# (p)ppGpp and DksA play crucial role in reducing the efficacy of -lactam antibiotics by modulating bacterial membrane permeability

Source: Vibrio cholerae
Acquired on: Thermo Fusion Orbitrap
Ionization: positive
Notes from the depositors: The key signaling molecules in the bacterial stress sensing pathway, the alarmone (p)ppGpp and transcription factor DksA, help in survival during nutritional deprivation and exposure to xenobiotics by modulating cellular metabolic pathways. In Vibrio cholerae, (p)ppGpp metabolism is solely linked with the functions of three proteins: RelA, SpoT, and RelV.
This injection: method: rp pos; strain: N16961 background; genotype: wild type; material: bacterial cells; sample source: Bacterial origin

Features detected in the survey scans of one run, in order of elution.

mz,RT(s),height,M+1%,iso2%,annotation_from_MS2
225.1250,596,3.5e5,15,-,C14H18NaO+
401.4102,596,8.0e4,22,-,
301.1773,598,5.0e5,-,-,
296.2221,598,4.6e5,-,-,
251.1643,598,4.3e5,17,-,C15H23O3+
287.2006,598,1.2e5,-,-,
325.2715,598,1.2e5,20,-,
289.1411,598,8.2e4,-,-,
303.2893,598,7.2e4,-,-,
209.1536,598,6.4e4,-,-,
308.2947,598,6.2e4,-,-,
299.1616,600,9.3e4,-,-,
218.1540,600,5.7e4,-,-,
235.1694,601,1.4e6,16,-,
277.1799,601,7.6e5,19,-,C17H25O3+
326.3781,601,3.4e5,-,-,C22H48N [M]+
369.2976,601,2.8e5,20,-,
364.3422,601,1.2e5,-,-,
347.3157,601,1.0e5,-,-,
257.1511,601,9.6e4,-,-,
291.1957,601,9.5e4,-,-,
221.1172,601,8.8e4,-,-,
441.2976,601,7.2e4,-,-,
545.4024,601,6.9e4,-,-,
584.4735,601,5.8e4,-,-,
193.1587,603,1.2e6,14,-,C13H21O+
215.1407,603,3.9e5,14,-,
413.3240,603,2.6e5,25,-,
457.3500,603,2.3e5,26,-,
501.3762,603,1.4e5,32,-,
452.3946,603,1.4e5,-,-,
408.3685,603,1.3e5,27,-,
496.4208,603,1.2e5,-,-,
391.3419,603,1.2e5,-,-,
540.4472,603,1.1e5,-,-,
388.3422,603,6.9e4,-,-,
435.3682,603,6.8e4,-,-,
184.0581,603,6.5e4,-,-,
479.3944,603,6.2e4,-,-,
157.0836,603,5.7e4,-,-,
249.1850,605,4.0e5,16,-,C16H25O2+
163.1118,605,1.3e5,-,-,
424.2460,605,1.3e5,-,-,LPE 14:1; C19H38NO7P [M+H]+
215.1254,605,1.0e5,-,-,
185.1149,605,1.0e5,-,-,
267.1566,605,1.0e5,-,-,
271.1669,605,9.1e4,-,-,
334.2976,605,8.1e4,-,-,
275.2007,605,7.0e4,-,-,
316.3092,607,1.2e6,40,-,
337.2349,607,2.3e5,24,-,
101.0033,607,1.5e5,-,-,
634.4441,607,1.1e5,-,-,
346.3469,607,1.1e5,-,-,
281.1723,607,1.1e5,14,-,
237.1851,607,9.7e4,-,-,
233.1538,607,8.9e4,-,-,
288.2534,607,8.5e4,-,-,
510.4154,607,8.4e4,-,-,
332.2796,607,7.5e4,-,-,
340.3574,607,6.4e4,24,-,
200.2009,609,1.1e6,-,-,
284.3312,609,7.7e5,19,-,C19H42N+
242.2478,609,6.3e4,-,-,
191.1430,610,1.3e5,-,-,
449.3867,610,1.2e5,-,-,
300.2897,610,1.1e5,-,-,
393.2860,610,8.5e4,-,-,
402.3578,612,1.4e6,25,-,C23H48NO4+
311.1263,612,8.0e5,13,-,
304.2998,612,6.1e5,21,-,
242.2842,612,5.7e5,-,-,C16H36N+
267.1719,612,3.1e5,-,-,
599.2635,612,1.8e5,-,-,
594.3082,612,1.4e5,-,-,
337.1356,612,1.3e5,-,-,
217.1586,612,1.1e5,-,-,
385.1344,612,7.3e4,-,-,
369.0849,612,6.4e4,-,-,
353.1079,612,5.8e4,-,-,
163.0795,612,5.5e4,-,-,
301.1411,614,3.8e6,17,-,
279.1592,614,3.7e6,17,-,
149.0233,614,5.1e5,9,-,
205.0859,614,3.7e5,-,-,C12H13O3+
163.0389,614,1.3e5,-,-,
324.2169,614,9.9e4,-,-,
181.0495,614,9.6e4,-,-,
207.1743,614,9.5e4,13,-,
258.2791,614,9.4e4,-,-,
388.3421,614,6.9e4,-,-,
372.2744,614,6.3e4,-,-,
412.3786,614,5.6e4,-,-,
352.2482,614,5.6e4,-,-,
360.3624,616,5.3e5,27,-,C25H46N+
243.1355,616,6.6e4,-,-,
371.3268,618,6.0e5,-,-,C21H43N2O3+
272.2220,618,3.4e5,-,-,
321.1495,618,3.1e5,15,-,
271.2268,618,1.5e5,-,-,
293.2085,618,1.4e5,20,-,
285.2424,618,8.9e4,-,-,
150.1125,618,7.0e4,-,-,
289.2163,618,6.0e4,-,-,
428.3735,619,5.8e5,24,-,C25H50NO4+
343.1314,619,3.7e5,18,-,
195.1743,619,7.0e4,-,-,
401.0901,619,6.8e4,-,-,
271.1694,621,3.6e5,-,-,C18H23O2+
270.2792,621,2.9e5,-,-,C17H36NO+
256.2999,621,1.1e5,-,-,
228.1958,621,8.4e4,-,-,
357.2611,621,6.0e4,-,-,
426.2616,623,1.2e6,20,2,
680.4862,623,2.5e5,41,8,
448.2435,623,1.8e5,-,-,
449.3602,623,7.9e4,25,-,
401.2875,623,6.1e4,-,-,
427.3783,625,9.6e4,25,-,
484.3846,625,6.6e4,-,-,
355.1527,626,2.1e5,-,-,
221.1900,626,1.9e5,-,-,
704.4863,626,1.3e5,41,-,
333.1707,626,1.3e5,-,-,
253.2135,626,1.3e5,-,-,
595.5046,626,1.2e5,37,-,C35H67N2O5+
315.1934,626,6.1e4,-,-,
354.4095,628,3.4e5,-,-,C24H52N+
315.1567,628,3.0e5,19,-,C17H24NaO4+
293.1748,628,2.7e5,17,-,
205.1588,630,1.3e6,16,-,C14H21O+
123.0805,630,3.1e5,-,-,C8H11O+
312.3625,630,1.1e5,26,-,
328.3211,630,7.4e4,-,-,
452.2775,632,1.0e7,23,3,LPE 16:1; C21H42NO7P [M+H]+
270.3156,632,1.3e6,19,-,C18H40N+
406.3293,632,1.1e6,23,3,C23H45NNaO3+
474.2592,632,1.0e6,-,-,C21H42NO7P [M+Na]+
245.6158,632,2.0e5,24,-,
903.5472,632,1.4e5,44,-,
786.4355,632,1.1e5,49,-,
284.3312,632,7.8e4,-,-,
281.2476,632,7.7e4,-,-,
237.6270,632,6.8e4,-,-,
789.6694,632,6.4e4,-,-,
808.4174,632,5.8e4,-,-,
384.3474,633,3.3e6,25,3,C23H46NO3+
338.3418,633,1.1e6,23,2,C22H44NO+
311.2581,633,4.1e5,21,-,C19H35O3+
447.3469,633,9.1e4,30,-,
287.2007,633,8.9e4,21,-,
545.4162,633,8.2e4,33,-,
416.3736,633,6.5e4,-,-,
335.1652,635,5.8e5,20,5,
486.3789,635,3.7e5,-,-,C27H52NO6+
483.2718,635,3.6e5,23,-,
505.2537,635,3.2e5,22,-,C22H43O9P [M+Na]+
355.2150,635,2.1e5,17,-,
377.1969,635,1.9e5,-,-,
286.3104,635,1.9e5,-,-,C18H40NO+
465.2612,635,1.8e5,28,-,
399.1788,635,1.1e5,-,-,
292.2846,635,8.7e4,-,-,
330.2098,635,8.0e4,-,-,
431.1550,635,6.3e4,-,-,
469.3288,635,6.0e4,-,-,
415.1058,635,5.5e4,-,-,
357.1471,637,5.6e5,18,4,C24H21O3+
309.2036,637,5.3e5,17,-,
287.2217,637,1.4e5,14,-,
304.2483,637,1.3e5,-,-,
415.1825,637,7.0e4,22,-,
341.2000,637,6.8e4,-,-,
669.3231,637,6.6e4,-,-,
691.3049,637,5.8e4,-,-,
284.2948,639,6.2e5,20,-,
531.4078,639,6.1e4,33,-,
293.2086,640,3.7e5,-,-,
421.2230,640,2.2e5,-,-,C18H38NaO7S+
319.2843,640,1.4e5,15,-,
443.2051,640,1.4e5,-,-,
306.2767,640,7.9e4,-,-,
253.2164,640,5.8e4,-,-,
336.3109,640,5.7e4,-,-,
416.2677,640,5.5e4,-,-,
259.2057,642,3.7e5,18,-,C18H27O+
281.1875,642,1.3e5,-,-,
307.1904,642,1.2e5,-,-,
329.1723,642,1.1e5,-,-,
312.3261,642,5.5e4,-,-,
228.2322,644,1.5e5,-,-,
465.2493,644,1.2e5,-,-,
438.5034,644,7.3e4,34,-,
487.2313,644,6.5e4,-,-,
460.2939,644,5.7e4,-,-,
399.3582,646,1.3e6,24,-,
321.2400,646,2.5e5,19,-,
323.2193,646,1.1e5,20,-,
275.2007,646,5.9e4,-,-,
440.2770,646,5.8e4,-,-,
299.2581,648,2.6e5,18,-,
74.0966,648,2.2e5,-,-,
313.2737,648,1.3e5,21,-,C19H37O3+
371.2581,648,1.2e5,-,-,
303.2319,648,1.2e5,20,-,C20H31O2+
429.3187,648,7.8e4,-,-,
663.4536,648,7.7e4,46,-,
256.2636,649,1.4e6,17,2,
283.2632,649,3.1e5,17,-,C18H35O2+
621.5202,649,2.7e5,39,-,C37H69N2O5+
339.1577,649,2.1e5,-,-,
323.2557,649,1.7e5,19,-,
485.2899,649,1.0e5,-,-,
129.0303,649,9.1e4,-,-,
366.3731,651,1.3e5,25,-,
200.2009,651,1.2e5,-,-,
463.3029,653,1.1e5,28,-,
722.5046,653,1.0e5,-,-,
551.3554,653,9.8e4,30,-,
502.3739,653,9.4e4,39,-,
419.2769,653,8.5e4,-,-,
639.4080,653,8.0e4,-,-,
766.5307,653,7.1e4,-,-,
458.3476,653,6.8e4,-,-,
590.4263,655,1.5e5,34,-,
546.4000,655,1.4e5,37,-,C29H56NO8+
634.4527,655,1.4e5,37,-,C33H64NO10+
678.4787,655,1.2e5,47,-,
466.2929,655,1.1e5,23,-,
507.3292,655,9.8e4,32,-,
595.3818,655,8.3e4,28,-,
683.4341,655,6.8e4,-,-,
429.1983,655,6.4e4,23,-,
349.1808,656,5.6e5,19,4,
371.1628,656,5.0e5,18,4,
261.2213,656,1.6e5,20,-,C18H29O+
316.3092,656,1.2e5,47,-,
344.2254,656,8.7e4,19,-,
429.1215,656,5.5e4,-,-,
376.1740,658,1.0e5,-,-,
186.0042,658,8.8e4,-,-,
310.3105,660,2.5e5,22,-,
468.3895,660,2.4e5,25,-,C24H54NO7+
556.4419,660,2.2e5,32,-,
473.3449,660,1.8e5,31,-,
429.3188,660,1.8e5,25,-,
600.4681,660,1.6e5,32,-,
517.3712,660,1.5e5,29,-,
428.3372,660,1.4e5,-,-,
424.3634,660,1.2e5,-,-,
451.3631,660,8.1e4,25,-,
450.3190,660,7.4e4,-,-,
495.3893,660,7.1e4,32,-,
512.4157,662,2.7e5,26,-,C26H58NO8+
561.3974,662,1.1e5,34,-,
496.3398,662,1.0e5,-,-,
644.4944,662,9.0e4,35,-,
605.4236,662,7.0e4,35,-,
336.3262,662,6.8e4,-,-,
649.4497,662,5.5e4,-,-,
454.2931,663,2.1e7,23,3,LPE 16:0; C21H44NO7P [M+H]+
476.2749,663,1.8e6,23,-,
246.6236,663,4.4e5,-,-,
498.2569,663,2.0e5,-,-,
219.1744,663,1.1e5,-,-,
381.2977,665,1.0e5,-,-,
235.2057,665,6.5e4,-,-,
641.5463,665,6.0e4,-,-,
338.3419,667,1.3e7,24,3,C22H44NO+
360.3238,667,2.3e6,24,2,
675.6762,667,2.4e5,51,-,
416.3558,667,1.7e5,23,-,
422.2943,667,1.1e5,-,-,
385.2925,669,2.1e5,-,-,
341.2662,669,2.0e5,-,-,
380.3370,669,1.1e5,-,-,
363.3104,669,1.1e5,-,-,
319.2844,669,8.7e4,-,-,
336.3109,669,8.4e4,-,-,
658.4418,671,1.5e5,42,-,C33H66NO8P [M+Na]+
247.2057,671,7.9e4,-,-,
640.6239,671,6.4e4,45,-,
682.4421,671,5.5e4,46,-,
480.3087,672,1.2e7,26,4,LPE 18:1; C23H46NO7P [M+H]+
636.4599,672,1.5e6,38,7,PE 28:0; C33H66NO8P [M+H]+
502.2905,672,1.0e6,25,-,LPE 18:1; C23H46NO7P [M+Na]+
660.4598,672,5.9e5,37,9,PE 30:2; C35H66NO8P [M+H]+
259.6314,672,2.9e5,-,-,
524.2727,672,1.2e5,-,-,
339.2894,672,6.1e4,-,-,
485.2874,674,7.5e5,24,-,C22H46O9P+
507.2694,674,5.4e5,24,-,C22H45NaO9P+
467.2769,674,5.2e5,24,-,
449.2663,674,1.5e5,-,-,
337.7072,674,1.1e5,33,-,
283.2031,674,6.7e4,-,-,
529.2512,674,6.0e4,-,-,
653.5826,676,9.5e4,38,-,
344.2796,676,8.5e4,-,-,
363.1965,678,2.3e5,20,-,
337.2350,678,1.3e5,-,-,
596.5979,679,2.4e6,41,9,C38H78NO3+
597.5202,679,1.0e6,38,8,C35H69N2O5+
427.3895,679,9.3e5,27,-,
482.4052,679,2.8e5,27,-,C25H56NO7+
443.3344,679,2.7e5,22,-,
526.4314,679,2.5e5,31,-,
438.3790,679,2.0e5,23,-,
487.3606,679,2.0e5,26,-,
570.4577,679,1.8e5,29,-,C29H64NO9+
399.3082,679,1.4e5,-,-,
531.3869,679,1.3e5,32,-,
394.3529,679,1.2e5,-,-,
614.4840,679,1.1e5,-,-,
311.1642,679,1.0e5,-,-,
575.4131,679,9.4e4,33,-,
377.3263,679,7.8e4,-,-,
421.3525,679,7.8e4,26,-,
509.4049,679,6.3e4,-,-,
355.2819,679,6.3e4,-,-,
658.5101,679,5.6e4,-,-,
385.1785,681,2.1e5,22,-,
300.2898,681,1.4e5,-,-,NAE 16:0; C18H37NO2 [M+H]+
291.1955,681,1.0e5,18,-,
465.3787,681,9.0e4,28,-,
179.0703,681,7.7e4,-,-,
356.3524,683,2.0e5,26,-,C22H46NO2+
468.3086,683,1.4e5,-,-,
410.4722,683,7.6e4,34,-,
256.2636,685,8.1e5,17,-,Palmitamide; C16H33NO [M+H]+
670.4679,685,1.6e5,44,13,C40H64NO7+
706.5019,685,1.4e5,37,10,C37H73NO9P+
378.3346,685,6.4e4,-,-,
675.4233,685,6.0e4,44,-,
511.3032,686,4.7e5,24,-,
533.2851,686,3.2e5,25,-,
493.2926,686,2.7e5,28,-,
475.2820,686,7.0e4,-,-,
549.2499,686,6.6e4,-,-,
555.2671,686,6.0e4,-,-,
494.3242,688,4.7e5,27,-,
336.3262,690,1.4e5,21,-,C22H42NO+
259.2057,692,4.5e5,17,-,C18H27O+
608.3923,692,6.5e4,-,-,
623.5359,697,1.3e6,39,8,C37H71N2O5+
228.2322,697,7.7e5,15,-,C14H30NO+
339.1843,697,3.9e5,19,-,
552.4136,697,2.2e5,34,-,
547.4582,697,1.9e5,36,-,C32H59N4O3+
522.5973,697,1.2e5,42,-,
530.4317,697,9.7e4,29,-,
293.1789,697,9.2e4,-,-,
363.2486,697,7.3e4,-,-,
309.2275,697,5.5e4,-,-,
101.0962,699,3.1e5,-,-,C6H13O+
87.0806,699,2.1e5,-,-,C5H11O+
282.2792,701,6.2e5,18,-,
353.2663,701,4.1e5,22,-,
304.2611,701,1.3e5,-,-,
415.2368,701,7.0e4,-,-,
331.2843,701,5.5e4,-,-,
391.2844,702,1.2e6,25,3,
413.2664,702,9.7e5,23,4,
270.2792,706,1.7e5,17,-,
166.9849,706,1.3e5,-,-,
162.9737,706,8.4e4,-,-,
133.0347,708,4.9e5,4,13,
79.0214,708,2.9e5,-,-,
101.0085,709,1.1e5,15,-,
134.0355,709,6.9e4,-,-,
119.0190,711,1.7e5,14,13,
301.1687,713,2.5e5,-,-,
125.9863,715,7.3e4,-,-,
116.9860,716,2.3e6,2,-,
149.0123,716,9.0e5,4,-,
283.2244,716,2.5e5,-,-,C15H32NaO3+
298.2433,716,8.3e4,-,-,
103.9782,716,6.7e4,-,-,
393.2977,716,6.0e4,27,-,
84.9599,718,7.9e5,1,-,
134.9966,718,7.2e5,3,-,
102.9704,718,1.7e5,-,-,
136.0734,718,9.9e4,7,-,
141.0139,718,9.3e4,-,-,
172.9787,718,5.9e4,-,-,
155.0295,720,2.0e5,-,-,
162.9914,720,2.0e5,-,-,
127.0347,720,1.9e5,-,-,
140.9525,720,1.1e5,-,-,
184.0581,720,6.5e4,-,-,
142.9494,720,6.5e4,14,78,
297.2400,722,4.5e5,-,-,C16H34NaO3+
482.3242,722,1.0e5,24,-,
148.9758,722,7.1e4,-,-,
125.0390,739,2.1e5,-,-,
181.0288,739,1.0e5,-,-,
149.0027,741,5.8e5,4,1,
153.0339,745,1.1e5,-,-,
